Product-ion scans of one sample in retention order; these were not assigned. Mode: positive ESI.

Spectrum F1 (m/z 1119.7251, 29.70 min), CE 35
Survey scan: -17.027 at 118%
mz 422.3393 intens 58
mz 863.8923 intens 25
mz 957.0463 intens 17
mz 1009.6549 intens 100
mz 1083.0516 intens 22

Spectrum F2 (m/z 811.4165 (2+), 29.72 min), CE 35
mz 666.3420 intens 11
mz 680.3932 intens 49
mz 723.1072 intens 9
mz 736.9338 intens 100
mz 737.9281 intens 6
mz 788.5671 intens 19
mz 794.0497 intens 7
mz 1164.5249 intens 8
mz 1165.5469 intens 14
mz 1222.5466 intens 6

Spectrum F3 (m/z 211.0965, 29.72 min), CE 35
mz 169.0607 intens 100

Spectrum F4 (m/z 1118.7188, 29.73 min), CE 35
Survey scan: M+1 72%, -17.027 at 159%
mz 502.5005 intens 27
mz 677.3798 intens 90
mz 780.6155 intens 80
mz 790.9727 intens 34
mz 912.5066 intens 34
mz 1018.2505 intens 100

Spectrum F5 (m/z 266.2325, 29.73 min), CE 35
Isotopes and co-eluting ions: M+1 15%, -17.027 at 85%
mz 166.1428 intens 10
mz 167.1431 intens 6
mz 173.9024 intens 7
mz 195.1208 intens 5
mz 202.0174 intens 54
mz 222.0654 intens 17
mz 223.0119 intens 6
mz 238.0076 intens 100
mz 249.0776 intens 9
mz 257.8404 intens 92

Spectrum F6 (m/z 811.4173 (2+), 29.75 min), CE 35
mz 666.2471 intens 14
mz 680.3844 intens 62
mz 723.0251 intens 16
mz 736.7806 intens 100
mz 737.4638 intens 28
mz 788.5198 intens 24
mz 793.6824 intens 11
mz 1164.5249 intens 9
mz 1165.5571 intens 18
mz 1222.5474 intens 7

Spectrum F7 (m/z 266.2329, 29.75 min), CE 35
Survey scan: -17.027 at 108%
mz 138.0698 intens 4
mz 166.0115 intens 4
mz 167.0157 intens 5
mz 174.0377 intens 8
mz 201.9483 intens 48
mz 222.1605 intens 8
mz 237.9281 intens 84
mz 247.7728 intens 4
mz 248.9830 intens 53
mz 257.8096 intens 100

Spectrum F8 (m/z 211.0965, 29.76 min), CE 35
mz 169.0630 intens 100

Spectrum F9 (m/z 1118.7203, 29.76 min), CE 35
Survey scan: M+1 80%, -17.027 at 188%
mz 615.3907 intens 93
mz 684.0826 intens 80
mz 1061.3414 intens 100
mz 1087.6392 intens 51

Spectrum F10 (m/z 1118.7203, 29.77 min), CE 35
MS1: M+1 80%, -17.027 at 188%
mz 407.4161 intens 23
mz 705.8898 intens 36
mz 807.7744 intens 22
mz 873.7236 intens 74
mz 1056.5887 intens 75
mz 1060.4318 intens 17
mz 1100.6233 intens 100

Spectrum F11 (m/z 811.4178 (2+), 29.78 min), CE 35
mz 666.2662 intens 13
mz 680.2451 intens 56
mz 681.0195 intens 15
mz 722.9300 intens 17
mz 736.8099 intens 100
mz 737.5259 intens 40
mz 788.2977 intens 19
mz 789.0021 intens 10
mz 793.6381 intens 13
mz 1165.5132 intens 19

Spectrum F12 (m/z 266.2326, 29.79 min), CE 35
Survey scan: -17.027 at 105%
mz 166.0219 intens 18
mz 167.1159 intens 7
mz 174.0251 intens 8
mz 195.2148 intens 7
mz 202.0501 intens 66
mz 222.1376 intens 20
mz 223.1238 intens 6
mz 237.9937 intens 100
mz 249.2326 intens 12
mz 257.8778 intens 77

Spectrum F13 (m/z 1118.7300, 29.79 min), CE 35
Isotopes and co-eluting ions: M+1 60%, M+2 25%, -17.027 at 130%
mz 319.2689 intens 100
mz 564.4419 intens 50
mz 890.5245 intens 57
mz 912.3201 intens 22
mz 940.2262 intens 32
mz 1002.8578 intens 12
mz 1005.4285 intens 51
mz 1032.4192 intens 80

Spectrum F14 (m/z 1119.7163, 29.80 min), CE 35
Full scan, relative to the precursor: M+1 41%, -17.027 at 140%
mz 666.2383 intens 74
mz 667.1964 intens 62
mz 720.6849 intens 24
mz 768.8262 intens 20
mz 806.5364 intens 87
mz 955.0359 intens 23
mz 1075.7003 intens 28
mz 1079.5264 intens 18
mz 1101.6124 intens 100

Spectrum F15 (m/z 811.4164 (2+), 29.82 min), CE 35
mz 666.2142 intens 15
mz 680.2382 intens 53
mz 680.9821 intens 15
mz 722.7828 intens 13
mz 736.8010 intens 100
mz 737.5057 intens 36
mz 788.5080 intens 23
mz 794.0923 intens 9
mz 1066.4342 intens 8
mz 1165.4950 intens 25

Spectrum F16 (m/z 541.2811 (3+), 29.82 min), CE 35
mz 491.3446 intens 16
mz 509.7119 intens 8
mz 525.6711 intens 5
mz 736.5534 intens 100
mz 737.4102 intens 4

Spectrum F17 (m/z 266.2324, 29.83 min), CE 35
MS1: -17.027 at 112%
mz 165.9804 intens 9
mz 167.1028 intens 8
mz 174.1067 intens 6
mz 202.0186 intens 54
mz 222.1366 intens 22
mz 223.0338 intens 6
mz 237.9962 intens 84
mz 248.3086 intens 8
mz 249.1096 intens 31
mz 257.8459 intens 100

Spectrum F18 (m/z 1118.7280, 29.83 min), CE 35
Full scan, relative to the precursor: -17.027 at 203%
mz 397.1160 intens 61
mz 795.6464 intens 21
mz 799.5978 intens 92
mz 1019.6456 intens 77
mz 1060.3645 intens 34
mz 1072.2839 intens 100
mz 1086.4197 intens 35
mz 1096.0427 intens 68
mz 1100.3391 intens 62

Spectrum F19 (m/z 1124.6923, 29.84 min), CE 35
mz 995.5635 intens 7
mz 1038.6217 intens 4
mz 1065.7407 intens 40
mz 1066.6472 intens 100
mz 1067.6586 intens 4
mz 1096.5782 intens 4
mz 1105.8218 intens 9
mz 1106.6327 intens 26

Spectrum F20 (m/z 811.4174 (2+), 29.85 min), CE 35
mz 666.3935 intens 13
mz 680.3312 intens 57
mz 723.0267 intens 14
mz 736.7729 intens 100
mz 737.5071 intens 33
mz 788.5549 intens 25
mz 793.5392 intens 9
mz 1066.4189 intens 8
mz 1165.5288 intens 16
mz 1222.6001 intens 8

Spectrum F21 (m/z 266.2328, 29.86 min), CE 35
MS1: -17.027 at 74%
mz 166.0792 intens 13
mz 167.0851 intens 3
mz 174.0856 intens 9
mz 202.0611 intens 53
mz 222.1553 intens 26
mz 223.0208 intens 5
mz 237.9894 intens 99
mz 239.0459 intens 9
mz 249.2088 intens 16
mz 257.9010 intens 100

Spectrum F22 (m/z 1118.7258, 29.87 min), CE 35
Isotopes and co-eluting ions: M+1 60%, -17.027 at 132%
mz 484.9408 intens 69
mz 668.2025 intens 26
mz 924.4113 intens 73
mz 956.7732 intens 100
mz 964.6104 intens 85
mz 987.3628 intens 64
mz 1082.7024 intens 92

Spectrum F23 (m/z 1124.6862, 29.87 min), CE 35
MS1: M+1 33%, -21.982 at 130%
mz 995.5801 intens 6
mz 1066.4827 intens 100
mz 1067.5138 intens 3
mz 1106.5664 intens 23

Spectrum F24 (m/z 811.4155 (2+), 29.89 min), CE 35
mz 666.1983 intens 13
mz 680.3815 intens 63
mz 722.9211 intens 13
mz 736.3568 intens 17
mz 737.0168 intens 100
mz 788.3160 intens 14
mz 789.0583 intens 8
mz 793.6520 intens 11
mz 1165.4987 intens 16
mz 1222.5613 intens 8

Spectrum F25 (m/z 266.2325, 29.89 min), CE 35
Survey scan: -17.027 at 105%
mz 165.9526 intens 13
mz 166.9981 intens 9
mz 174.1159 intens 6
mz 202.0080 intens 51
mz 203.0010 intens 6
mz 222.1353 intens 15
mz 222.9443 intens 5
mz 237.9815 intens 100
mz 239.1112 intens 4
mz 251.1342 intens 4

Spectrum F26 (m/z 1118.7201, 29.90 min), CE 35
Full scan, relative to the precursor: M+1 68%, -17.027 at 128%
mz 504.0365 intens 100
mz 536.0356 intens 62
mz 581.5195 intens 75
mz 855.9628 intens 77
mz 1100.3545 intens 28
mz 1116.8600 intens 37

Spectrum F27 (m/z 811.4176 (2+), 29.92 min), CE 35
mz 666.5182 intens 9
mz 680.3047 intens 37
mz 680.9944 intens 12
mz 722.8136 intens 8
mz 736.9682 intens 100
mz 788.5430 intens 21
mz 794.1409 intens 6
mz 1066.3945 intens 8
mz 1164.5098 intens 7
mz 1165.5293 intens 13

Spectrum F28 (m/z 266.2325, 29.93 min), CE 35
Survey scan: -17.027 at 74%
mz 166.1736 intens 15
mz 173.9458 intens 4
mz 202.0096 intens 52
mz 203.0897 intens 5
mz 222.1612 intens 14
mz 223.1062 intens 5
mz 237.9339 intens 100
mz 239.0082 intens 4
mz 249.1174 intens 6
mz 257.8926 intens 80

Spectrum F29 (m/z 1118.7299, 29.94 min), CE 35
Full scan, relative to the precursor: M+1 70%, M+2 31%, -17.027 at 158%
mz 505.5785 intens 39
mz 576.2191 intens 44
mz 829.9711 intens 78
mz 839.6345 intens 28
mz 856.2188 intens 100
mz 908.5499 intens 28
mz 955.8890 intens 89
mz 956.6255 intens 47
mz 1019.3378 intens 57
mz 1029.3153 intens 67

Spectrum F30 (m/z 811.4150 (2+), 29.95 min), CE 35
mz 666.5095 intens 13
mz 680.3713 intens 67
mz 723.0676 intens 16
mz 736.8021 intens 100
mz 737.5255 intens 36
mz 788.5383 intens 25
mz 793.6441 intens 10
mz 1164.6063 intens 9
mz 1165.5774 intens 19
mz 1222.5100 intens 10

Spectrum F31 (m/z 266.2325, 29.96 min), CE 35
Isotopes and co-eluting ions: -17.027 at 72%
mz 165.9045 intens 8
mz 167.0346 intens 6
mz 174.0359 intens 8
mz 201.9874 intens 62
mz 222.0858 intens 13
mz 223.1683 intens 6
mz 237.9667 intens 90
mz 239.0880 intens 5
mz 249.2111 intens 57
mz 257.8170 intens 100

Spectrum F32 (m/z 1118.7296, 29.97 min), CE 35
mz 505.0578 intens 10
mz 593.5791 intens 6
mz 623.3118 intens 100
mz 653.5802 intens 15
mz 704.1010 intens 9
mz 844.4694 intens 6
mz 956.1102 intens 10
mz 956.9283 intens 17
mz 1086.0642 intens 17
mz 1100.8124 intens 16

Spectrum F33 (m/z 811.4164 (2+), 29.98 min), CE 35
mz 666.5240 intens 12
mz 680.2425 intens 60
mz 680.9638 intens 20
mz 722.7986 intens 14
mz 736.7394 intens 100
mz 737.4537 intens 40
mz 788.4992 intens 24
mz 1164.7412 intens 13
mz 1165.5646 intens 18
mz 1222.5181 intens 9

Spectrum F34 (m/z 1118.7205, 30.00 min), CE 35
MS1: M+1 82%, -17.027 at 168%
mz 361.0909 intens 37
mz 554.9432 intens 42
mz 615.3111 intens 59
mz 695.2621 intens 23
mz 792.3118 intens 67
mz 793.3577 intens 11
mz 795.4216 intens 28
mz 956.1615 intens 100
mz 1100.1178 intens 38
mz 1100.7207 intens 28

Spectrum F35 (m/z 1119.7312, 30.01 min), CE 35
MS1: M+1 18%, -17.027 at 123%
mz 706.4015 intens 50
mz 795.4117 intens 98
mz 872.7808 intens 68
mz 957.6112 intens 100
mz 1007.8306 intens 75
mz 1101.4252 intens 25
mz 1102.8810 intens 57

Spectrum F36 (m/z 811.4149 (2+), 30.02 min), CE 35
mz 665.9865 intens 12
mz 679.9735 intens 18
mz 680.5999 intens 37
mz 722.7917 intens 15
mz 736.8337 intens 100
mz 737.5262 intens 26
mz 788.5688 intens 25
mz 1164.5006 intens 9
mz 1165.4948 intens 19
mz 1222.5024 intens 8

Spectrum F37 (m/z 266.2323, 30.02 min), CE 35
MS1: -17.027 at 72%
mz 166.1948 intens 8
mz 167.0573 intens 7
mz 174.0714 intens 9
mz 195.0613 intens 7
mz 201.9912 intens 57
mz 222.2587 intens 26
mz 223.1123 intens 6
mz 237.9367 intens 100
mz 249.0606 intens 12
mz 257.7351 intens 98

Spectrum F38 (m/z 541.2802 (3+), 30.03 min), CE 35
mz 491.3926 intens 12
mz 497.9398 intens 3
mz 509.7406 intens 11
mz 525.6241 intens 8
mz 680.0046 intens 5
mz 736.5264 intens 100
mz 737.4850 intens 4

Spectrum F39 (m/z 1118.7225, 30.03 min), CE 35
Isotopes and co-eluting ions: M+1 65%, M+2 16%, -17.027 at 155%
mz 485.3253 intens 21
mz 600.4404 intens 48
mz 792.4971 intens 100
mz 794.3285 intens 73
mz 909.5509 intens 100
mz 956.4659 intens 45
mz 1031.5540 intens 75
mz 1100.6626 intens 30

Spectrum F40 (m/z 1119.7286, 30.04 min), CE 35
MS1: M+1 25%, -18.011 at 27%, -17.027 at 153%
mz 598.3916 intens 26
mz 617.0108 intens 23
mz 682.2984 intens 27
mz 783.5492 intens 23
mz 795.5918 intens 100
mz 832.3156 intens 62
mz 1048.4290 intens 25
mz 1101.0305 intens 32

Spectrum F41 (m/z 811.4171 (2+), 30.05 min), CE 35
mz 666.2310 intens 13
mz 680.2485 intens 51
mz 680.9129 intens 14
mz 722.7931 intens 12
mz 736.7621 intens 100
mz 737.4703 intens 29
mz 788.4962 intens 25
mz 793.6252 intens 9
mz 1164.7334 intens 9
mz 1165.6071 intens 17

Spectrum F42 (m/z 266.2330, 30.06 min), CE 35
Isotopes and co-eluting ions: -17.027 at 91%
mz 138.0812 intens 5
mz 166.1884 intens 9
mz 167.1514 intens 7
mz 174.0499 intens 7
mz 202.0420 intens 53
mz 222.1138 intens 18
mz 237.9167 intens 99
mz 248.2631 intens 5
mz 249.0363 intens 18
mz 257.8332 intens 100

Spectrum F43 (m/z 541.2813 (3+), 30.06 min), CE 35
mz 491.4066 intens 14
mz 497.8364 intens 4
mz 509.7130 intens 10
mz 525.6869 intens 4
mz 736.5075 intens 100
mz 737.4228 intens 5

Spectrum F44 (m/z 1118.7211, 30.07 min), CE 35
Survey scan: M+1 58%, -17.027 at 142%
mz 320.6667 intens 14
mz 485.3184 intens 29
mz 741.4280 intens 65
mz 847.4844 intens 41
mz 954.4117 intens 73
mz 956.4086 intens 100
mz 968.3868 intens 19
mz 1035.7369 intens 17

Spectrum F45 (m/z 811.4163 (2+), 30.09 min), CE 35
mz 666.2315 intens 10
mz 680.2457 intens 44
mz 680.9756 intens 12
mz 722.7834 intens 11
mz 736.3719 intens 11
mz 737.0139 intens 100
mz 788.4880 intens 23
mz 793.6548 intens 10
mz 1164.5178 intens 9
mz 1165.6287 intens 16

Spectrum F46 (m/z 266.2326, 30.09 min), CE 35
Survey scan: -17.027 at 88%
mz 138.0011 intens 6
mz 166.0670 intens 7
mz 167.0473 intens 8
mz 174.1086 intens 5
mz 202.0068 intens 58
mz 222.1636 intens 15
mz 223.1271 intens 7
mz 230.0094 intens 6
mz 237.9641 intens 100
mz 257.9059 intens 72

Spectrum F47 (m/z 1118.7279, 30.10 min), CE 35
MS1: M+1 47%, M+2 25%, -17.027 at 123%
mz 501.2553 intens 38
mz 557.9873 intens 14
mz 572.2345 intens 40
mz 665.5648 intens 32
mz 870.6646 intens 46
mz 965.3905 intens 100
mz 1005.3683 intens 29
mz 1020.7094 intens 17
mz 1061.2842 intens 78
mz 1100.5928 intens 86

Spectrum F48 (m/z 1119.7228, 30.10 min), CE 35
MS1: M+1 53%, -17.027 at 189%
mz 650.2827 intens 31
mz 667.4919 intens 56
mz 857.0936 intens 66
mz 895.0590 intens 72
mz 957.2670 intens 100
mz 972.1536 intens 63
mz 1041.8317 intens 46

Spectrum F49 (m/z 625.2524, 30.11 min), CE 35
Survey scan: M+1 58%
mz 201.0824 intens 6
mz 325.1412 intens 14
mz 351.0751 intens 22
mz 381.2934 intens 4
mz 413.2003 intens 18
mz 415.1552 intens 4
mz 462.1799 intens 52
mz 488.2470 intens 100
mz 593.2905 intens 4
mz 607.2820 intens 19

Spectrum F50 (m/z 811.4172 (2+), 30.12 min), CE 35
mz 666.2283 intens 8
mz 680.2829 intens 36
mz 680.8911 intens 11
mz 722.8405 intens 10
mz 736.9570 intens 100
mz 788.3536 intens 14
mz 793.6503 intens 8
mz 1066.4512 intens 6
mz 1164.5166 intens 6
mz 1165.5427 intens 13

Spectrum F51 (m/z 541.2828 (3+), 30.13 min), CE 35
mz 491.3845 intens 11
mz 497.8575 intens 5
mz 509.7321 intens 7
mz 525.7230 intens 6
mz 679.9830 intens 5
mz 736.4883 intens 100

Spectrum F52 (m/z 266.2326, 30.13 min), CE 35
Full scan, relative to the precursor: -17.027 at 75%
mz 166.0217 intens 8
mz 167.1316 intens 7
mz 173.9241 intens 7
mz 195.2024 intens 5
mz 202.0470 intens 51
mz 222.2177 intens 13
mz 223.1693 intens 5
mz 238.0278 intens 100
mz 248.1694 intens 5
mz 258.3114 intens 20

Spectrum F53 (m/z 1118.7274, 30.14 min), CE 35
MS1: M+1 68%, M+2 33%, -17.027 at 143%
mz 780.4708 intens 23
mz 794.4968 intens 66
mz 797.3202 intens 36
mz 817.3594 intens 100
mz 831.5374 intens 66
mz 986.5781 intens 14
mz 1058.3348 intens 41
mz 1083.2745 intens 59

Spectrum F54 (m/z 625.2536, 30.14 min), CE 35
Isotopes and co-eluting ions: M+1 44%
mz 325.1433 intens 17
mz 351.1570 intens 20
mz 381.3201 intens 11
mz 395.2655 intens 6
mz 413.3123 intens 38
mz 415.2708 intens 7
mz 462.2228 intens 47
mz 488.2261 intens 100
mz 593.3419 intens 7
mz 607.2757 intens 43

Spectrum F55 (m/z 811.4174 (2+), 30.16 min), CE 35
mz 666.4538 intens 14
mz 679.8317 intens 11
mz 680.4839 intens 57
mz 722.8079 intens 15
mz 736.7710 intens 100
mz 737.4832 intens 30
mz 788.5012 intens 26
mz 793.6745 intens 8
mz 1066.4839 intens 8
mz 1165.5094 intens 19

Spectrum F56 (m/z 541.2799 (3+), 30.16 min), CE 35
mz 491.3070 intens 11
mz 497.7475 intens 4
mz 509.6566 intens 8
mz 525.6653 intens 5
mz 736.4972 intens 100

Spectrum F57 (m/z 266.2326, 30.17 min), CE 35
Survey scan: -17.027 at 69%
mz 166.1675 intens 9
mz 167.1436 intens 6
mz 174.0073 intens 10
mz 202.0339 intens 57
mz 222.1319 intens 15
mz 223.1922 intens 13
mz 237.9797 intens 100
mz 239.1340 intens 5
mz 249.1031 intens 9
mz 258.2693 intens 30

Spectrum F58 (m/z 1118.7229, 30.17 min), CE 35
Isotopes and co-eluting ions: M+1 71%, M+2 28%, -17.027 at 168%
mz 679.1493 intens 81
mz 763.5059 intens 36
mz 778.3978 intens 14
mz 1012.4661 intens 100
mz 1060.4030 intens 48
mz 1090.5247 intens 43
mz 1098.2285 intens 62

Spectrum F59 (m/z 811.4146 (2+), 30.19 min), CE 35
mz 666.2327 intens 14
mz 680.2475 intens 48
mz 681.0036 intens 16
mz 722.8173 intens 11
mz 736.7304 intens 100
mz 737.4948 intens 31
mz 788.4968 intens 20
mz 793.6903 intens 9
mz 1164.5734 intens 9
mz 1165.5228 intens 17

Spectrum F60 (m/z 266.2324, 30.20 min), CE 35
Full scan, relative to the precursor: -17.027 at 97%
mz 166.1691 intens 14
mz 167.1350 intens 7
mz 174.1206 intens 9
mz 202.0119 intens 45
mz 222.1758 intens 19
mz 223.1196 intens 6
mz 238.0273 intens 100
mz 249.2149 intens 21
mz 258.2946 intens 18

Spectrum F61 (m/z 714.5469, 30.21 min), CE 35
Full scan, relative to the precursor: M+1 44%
mz 413.3953 intens 25
mz 570.2943 intens 14
mz 580.4160 intens 24
mz 643.2730 intens 23
mz 654.9184 intens 22
mz 665.9960 intens 29
mz 671.2177 intens 46
mz 675.2904 intens 45
mz 696.3572 intens 100
mz 698.9756 intens 20

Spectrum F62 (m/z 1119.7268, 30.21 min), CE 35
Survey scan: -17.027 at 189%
mz 957.1569 intens 93
mz 988.0709 intens 24
mz 1101.6460 intens 100

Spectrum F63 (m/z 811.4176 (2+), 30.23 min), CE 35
mz 666.2558 intens 16
mz 680.2540 intens 57
mz 681.0101 intens 19
mz 722.8363 intens 16
mz 736.7684 intens 100
mz 737.4630 intens 45
mz 788.3146 intens 15
mz 1164.5227 intens 10
mz 1165.5817 intens 20
mz 1222.4814 intens 11

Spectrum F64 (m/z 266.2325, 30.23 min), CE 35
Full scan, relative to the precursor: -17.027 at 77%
mz 166.1068 intens 6
mz 166.9483 intens 4
mz 174.1565 intens 6
mz 202.0154 intens 52
mz 221.9610 intens 13
mz 223.1054 intens 6
mz 237.9333 intens 100
mz 248.0661 intens 7
mz 249.1259 intens 10
mz 257.8997 intens 46

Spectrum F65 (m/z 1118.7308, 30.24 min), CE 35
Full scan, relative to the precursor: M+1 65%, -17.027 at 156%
mz 424.3644 intens 38
mz 610.4828 intens 100
mz 667.4376 intens 74
mz 680.3423 intens 94
mz 1082.4312 intens 94
mz 1100.9264 intens 89

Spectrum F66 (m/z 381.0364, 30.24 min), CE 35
mz 312.1093 intens 42
mz 313.0204 intens 100

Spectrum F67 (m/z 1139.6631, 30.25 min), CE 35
mz 1010.5271 intens 5
mz 1081.5328 intens 100
mz 1111.6548 intens 3
mz 1121.5679 intens 41

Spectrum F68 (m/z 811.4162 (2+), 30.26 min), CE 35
mz 666.6501 intens 11
mz 680.2653 intens 41
mz 681.0401 intens 14
mz 722.9287 intens 15
mz 736.4114 intens 20
mz 737.1135 intens 100
mz 788.3248 intens 18
mz 793.6009 intens 11
mz 1164.5270 intens 8
mz 1165.5261 intens 19

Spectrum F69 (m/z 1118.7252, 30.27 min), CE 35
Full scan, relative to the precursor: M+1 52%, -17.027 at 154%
mz 430.2524 intens 29
mz 709.7494 intens 31
mz 731.3387 intens 28
mz 794.4934 intens 75
mz 956.4055 intens 100
mz 992.7540 intens 57
mz 1090.6736 intens 74
mz 1100.6127 intens 25

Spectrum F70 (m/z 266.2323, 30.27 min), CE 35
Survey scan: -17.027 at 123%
mz 138.0147 intens 4
mz 166.1721 intens 11
mz 167.1625 intens 4
mz 174.0078 intens 6
mz 202.0809 intens 47
mz 203.0249 intens 3
mz 222.2319 intens 14
mz 238.0866 intens 100
mz 249.2599 intens 37

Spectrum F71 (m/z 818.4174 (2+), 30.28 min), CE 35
mz 666.0714 intens 21
mz 680.0250 intens 76
mz 736.5328 intens 91
mz 777.7608 intens 45
mz 778.4709 intens 19
mz 786.6282 intens 100
mz 801.2849 intens 18
mz 1065.3588 intens 18
mz 1164.4343 intens 42
mz 1165.5314 intens 23

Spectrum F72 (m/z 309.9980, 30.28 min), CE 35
mz 176.9597 intens 5
mz 201.9917 intens 10
mz 203.9236 intens 15
mz 208.1063 intens 5
mz 209.1563 intens 7
mz 244.0433 intens 29
mz 246.0642 intens 55
mz 247.1669 intens 9
mz 267.8473 intens 42
mz 281.9954 intens 100

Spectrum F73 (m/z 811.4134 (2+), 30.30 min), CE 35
mz 666.1601 intens 12
mz 680.2516 intens 53
mz 680.9890 intens 14
mz 722.8306 intens 13
mz 736.7421 intens 100
mz 737.4968 intens 28
mz 788.6668 intens 27
mz 1066.4812 intens 7
mz 1165.5295 intens 16
mz 1222.6306 intens 10

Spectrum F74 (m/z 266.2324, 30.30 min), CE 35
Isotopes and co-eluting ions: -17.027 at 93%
mz 165.9901 intens 9
mz 167.1365 intens 6
mz 174.0527 intens 8
mz 202.0278 intens 65
mz 222.0879 intens 20
mz 222.9817 intens 6
mz 238.0255 intens 100
mz 248.2936 intens 7
mz 249.1174 intens 13
mz 258.3038 intens 35

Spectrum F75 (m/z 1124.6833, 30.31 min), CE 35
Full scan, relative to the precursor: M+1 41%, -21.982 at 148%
mz 864.4492 intens 3
mz 995.5643 intens 8
mz 1038.5911 intens 5
mz 1065.7445 intens 24
mz 1066.5984 intens 100
mz 1067.5256 intens 5
mz 1096.6012 intens 4
mz 1106.4838 intens 30

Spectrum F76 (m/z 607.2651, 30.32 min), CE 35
mz 363.2601 intens 8
mz 395.2288 intens 100
mz 396.1970 intens 10

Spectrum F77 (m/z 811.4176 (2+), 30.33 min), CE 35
mz 666.4239 intens 14
mz 680.2655 intens 45
mz 680.8848 intens 9
mz 723.0003 intens 14
mz 736.3395 intens 10
mz 737.0068 intens 100
mz 788.3215 intens 13
mz 793.6774 intens 8
mz 1164.6398 intens 10
mz 1165.5518 intens 14

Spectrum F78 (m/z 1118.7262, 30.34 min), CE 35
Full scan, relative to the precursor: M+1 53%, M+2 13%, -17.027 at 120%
mz 407.2616 intens 23
mz 423.2131 intens 31
mz 470.0847 intens 100
mz 485.8233 intens 16
mz 961.9191 intens 75
mz 1035.6217 intens 46

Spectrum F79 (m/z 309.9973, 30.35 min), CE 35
mz 177.0495 intens 6
mz 201.9626 intens 10
mz 204.0213 intens 19
mz 208.0708 intens 6
mz 209.1302 intens 6
mz 244.0279 intens 28
mz 245.9882 intens 61
mz 247.1580 intens 7
mz 267.9449 intens 39
mz 281.9643 intens 100

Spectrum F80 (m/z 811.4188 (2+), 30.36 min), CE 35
mz 666.2657 intens 14
mz 679.8912 intens 14
mz 680.5045 intens 47
mz 722.9793 intens 17
mz 736.4202 intens 21
mz 737.0468 intens 100
mz 788.5180 intens 24
mz 1164.4791 intens 8
mz 1165.5051 intens 17
mz 1222.5726 intens 9

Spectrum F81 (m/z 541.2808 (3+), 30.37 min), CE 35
mz 491.2806 intens 12
mz 497.7420 intens 4
mz 509.7562 intens 9
mz 525.8572 intens 5
mz 679.9981 intens 6
mz 736.5283 intens 100
mz 737.3952 intens 4

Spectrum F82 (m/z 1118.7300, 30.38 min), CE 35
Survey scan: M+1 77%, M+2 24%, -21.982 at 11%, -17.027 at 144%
mz 513.0803 intens 26
mz 556.2588 intens 20
mz 666.3962 intens 57
mz 668.3756 intens 18
mz 720.4540 intens 21
mz 761.4894 intens 33
mz 776.6660 intens 19
mz 1072.2769 intens 100
mz 1100.7588 intens 11

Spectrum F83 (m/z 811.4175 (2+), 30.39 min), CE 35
mz 666.6004 intens 8
mz 680.2612 intens 32
mz 681.0336 intens 12
mz 722.9677 intens 11
mz 736.9326 intens 100
mz 788.5609 intens 18
mz 794.0132 intens 6
mz 1066.4993 intens 5
mz 1165.5765 intens 14
mz 1222.5070 intens 6

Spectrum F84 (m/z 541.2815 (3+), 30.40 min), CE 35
mz 491.3293 intens 13
mz 497.9145 intens 4
mz 509.6881 intens 10
mz 525.8073 intens 8
mz 679.7873 intens 3
mz 736.5031 intens 100

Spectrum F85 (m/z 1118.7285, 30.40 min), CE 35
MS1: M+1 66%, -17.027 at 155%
mz 476.0634 intens 80
mz 586.9490 intens 11
mz 666.1959 intens 70
mz 677.0894 intens 60
mz 998.0624 intens 30
mz 1082.5322 intens 20
mz 1100.3241 intens 100

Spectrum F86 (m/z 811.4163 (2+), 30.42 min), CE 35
mz 666.4814 intens 11
mz 680.3671 intens 55
mz 722.8328 intens 8
mz 736.9338 intens 100
mz 788.2959 intens 11
mz 788.9879 intens 6
mz 793.6459 intens 7
mz 1066.5576 intens 6
mz 1164.5928 intens 8
mz 1165.5271 intens 14

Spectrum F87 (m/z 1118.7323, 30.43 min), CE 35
mz 647.9330 intens 58
mz 665.3094 intens 25
mz 666.4914 intens 13
mz 682.4286 intens 100
mz 776.2815 intens 17
mz 794.3973 intens 90
mz 974.6500 intens 28
mz 1060.1787 intens 84
mz 1091.8088 intens 32
mz 1100.6018 intens 34

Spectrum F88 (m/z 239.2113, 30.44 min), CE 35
mz 127.1486 intens 27
mz 133.0276 intens 46
mz 167.9256 intens 63
mz 168.9696 intens 92
mz 183.1093 intens 38
mz 194.9764 intens 46
mz 197.0952 intens 28
mz 197.9660 intens 34
mz 212.2053 intens 67
mz 221.0607 intens 100

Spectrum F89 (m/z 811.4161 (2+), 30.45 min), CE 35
mz 666.1837 intens 13
mz 680.3937 intens 61
mz 723.0020 intens 17
mz 736.8121 intens 100
mz 737.5094 intens 35
mz 788.4569 intens 21
mz 793.7227 intens 9
mz 1066.4836 intens 10
mz 1164.5099 intens 9
mz 1165.5223 intens 21

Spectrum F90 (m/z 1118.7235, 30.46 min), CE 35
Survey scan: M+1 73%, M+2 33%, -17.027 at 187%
mz 486.5919 intens 42
mz 557.3938 intens 31
mz 624.4612 intens 29
mz 682.4657 intens 100
mz 776.0472 intens 52
mz 795.3748 intens 59
mz 956.4957 intens 61
mz 1005.5280 intens 16
mz 1103.5428 intens 29

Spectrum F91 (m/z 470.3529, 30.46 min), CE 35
mz 299.7255 intens 16
mz 367.3350 intens 17
mz 377.4290 intens 20
mz 389.8606 intens 17
mz 429.3458 intens 100
mz 446.7411 intens 25
mz 452.0487 intens 72
mz 452.8789 intens 30
mz 453.9041 intens 20
mz 461.9892 intens 43

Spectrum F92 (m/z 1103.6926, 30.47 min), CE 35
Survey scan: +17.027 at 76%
mz 486.3664 intens 19
mz 487.3365 intens 21
mz 647.2444 intens 19
mz 648.2801 intens 22
mz 649.1324 intens 17
mz 665.2286 intens 45
mz 666.3237 intens 77
mz 667.3087 intens 100
mz 1045.5051 intens 24
mz 1085.5229 intens 42

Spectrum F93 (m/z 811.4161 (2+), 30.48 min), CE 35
mz 666.1971 intens 17
mz 680.2619 intens 53
mz 680.8837 intens 13
mz 722.8564 intens 16
mz 736.7558 intens 100
mz 737.4670 intens 36
mz 788.5177 intens 27
mz 793.9889 intens 9
mz 1165.5256 intens 20
mz 1222.5519 intens 10

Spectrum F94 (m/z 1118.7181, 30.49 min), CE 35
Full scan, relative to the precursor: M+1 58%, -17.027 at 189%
mz 423.3134 intens 75
mz 607.5248 intens 60
mz 860.2523 intens 100
mz 876.7809 intens 30
mz 984.4526 intens 33
mz 1057.9819 intens 44
mz 1100.5750 intens 72

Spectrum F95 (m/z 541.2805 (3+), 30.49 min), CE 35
mz 491.3427 intens 14
mz 509.7216 intens 9
mz 525.6964 intens 5
mz 679.8338 intens 3
mz 736.5425 intens 100

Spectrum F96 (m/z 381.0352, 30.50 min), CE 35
mz 311.9495 intens 32
mz 312.9230 intens 100

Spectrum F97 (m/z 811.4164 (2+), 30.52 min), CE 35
mz 666.1759 intens 10
mz 680.2172 intens 48
mz 681.0296 intens 14
mz 722.7086 intens 14
mz 736.7895 intens 100
mz 737.4789 intens 38
mz 788.2639 intens 16
mz 793.6164 intens 9
mz 1164.6227 intens 9
mz 1165.5122 intens 18

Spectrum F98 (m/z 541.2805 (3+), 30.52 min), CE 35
mz 491.3531 intens 10
mz 497.8950 intens 4
mz 509.7136 intens 8
mz 525.6832 intens 5
mz 679.7266 intens 3
mz 736.4867 intens 100

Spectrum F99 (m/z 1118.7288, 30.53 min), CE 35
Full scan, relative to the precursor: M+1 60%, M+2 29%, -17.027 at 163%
mz 616.2625 intens 15
mz 729.9904 intens 53
mz 962.6045 intens 100
mz 1020.7366 intens 77
mz 1100.5173 intens 38

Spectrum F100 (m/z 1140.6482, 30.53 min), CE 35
mz 1011.5483 intens 3
mz 1054.5925 intens 3
mz 1081.7837 intens 15
mz 1082.6024 intens 100
mz 1083.5811 intens 3
mz 1112.7631 intens 4
mz 1122.5278 intens 47

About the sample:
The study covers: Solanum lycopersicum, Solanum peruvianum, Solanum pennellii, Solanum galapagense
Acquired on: LTQ-FT (Thermo Fisher Scientific)
Sample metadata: cultivar: LA0372; tissue: fruit; organism: Solanum peruvianum
Title: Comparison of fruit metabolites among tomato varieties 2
